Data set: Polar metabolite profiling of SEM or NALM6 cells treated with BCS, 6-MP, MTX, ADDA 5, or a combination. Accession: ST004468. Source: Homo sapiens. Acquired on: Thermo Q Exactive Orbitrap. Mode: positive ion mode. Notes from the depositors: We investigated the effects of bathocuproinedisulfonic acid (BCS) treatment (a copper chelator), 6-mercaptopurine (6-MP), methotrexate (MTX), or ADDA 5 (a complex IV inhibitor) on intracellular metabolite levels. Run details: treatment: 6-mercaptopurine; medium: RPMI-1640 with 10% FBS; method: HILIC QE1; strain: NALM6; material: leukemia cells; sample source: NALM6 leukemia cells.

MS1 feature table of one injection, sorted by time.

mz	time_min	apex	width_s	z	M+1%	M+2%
451.354	2.09	3.5e5	8	-	-	-
401.341	2.09	3.3e5	19	-	-	-
87.091	2.09	3.2e5	32	-	-	-
272.221	2.09	3.2e5	11	-	-	-
572.334	2.09	3.1e5	11	-	-	-
482.323	2.09	3.0e5	10	-	-	-
387.192	2.09	3.0e5	10	-	-	-
112.087	2.09	3.0e5	29	-	-	-
254.211	2.09	2.6e5	10	-	-	-
251.200	2.09	2.4e5	6	-	-	-
473.083	2.09	2.4e5	8	-	-	-
343.187	2.09	2.3e5	8	-	-	-
239.148	2.09	2.2e5	8	-	-	-
119.081	2.09	2.0e5	22	-	-	-
277.179	2.09	1.8e5	6	-	-	-
152.034	2.09	1.8e5	11	-	-	-
101.034	2.09	1.7e5	22	-	-	-
142.097	2.09	1.6e5	13	-	-	-
360.180	2.12	7.7e5	10	-	-	-
332.149	2.12	7.5e5	10	-	-	-
330.054	2.12	7.5e5	14	-	-	-
118.065	2.12	6.8e5	13	-	-	-
114.037	2.12	5.5e5	13	-	-	-
373.061	2.12	5.4e5	11	-	-	-
318.054	2.12	4.7e5	8	-	-	-
208.169	2.12	4.5e5	8	-	-	-
356.013	2.12	4.4e5	8	-	-	-
279.179	2.12	4.4e5	6	-	-	-
754.536	2.12	4.1e5	27	-	-	-
546.354	2.12	3.9e5	11	-	-	-
195.138	2.12	3.6e5	13	-	-	-
181.158	2.12	3.6e5	8	-	-	-
332.069	2.12	3.5e5	10	-	-	-
163.148	2.12	3.5e5	11	-	-	-
101.059	2.12	3.4e5	8	-	-	-
227.164	2.12	3.3e5	10	-	-	-
294.227	2.12	3.1e5	10	-	-	-
378.987	2.12	3.0e5	10	-	-	-
550.350	2.12	2.9e5	13	-	-	-
386.020	2.12	2.9e5	10	-	-	-
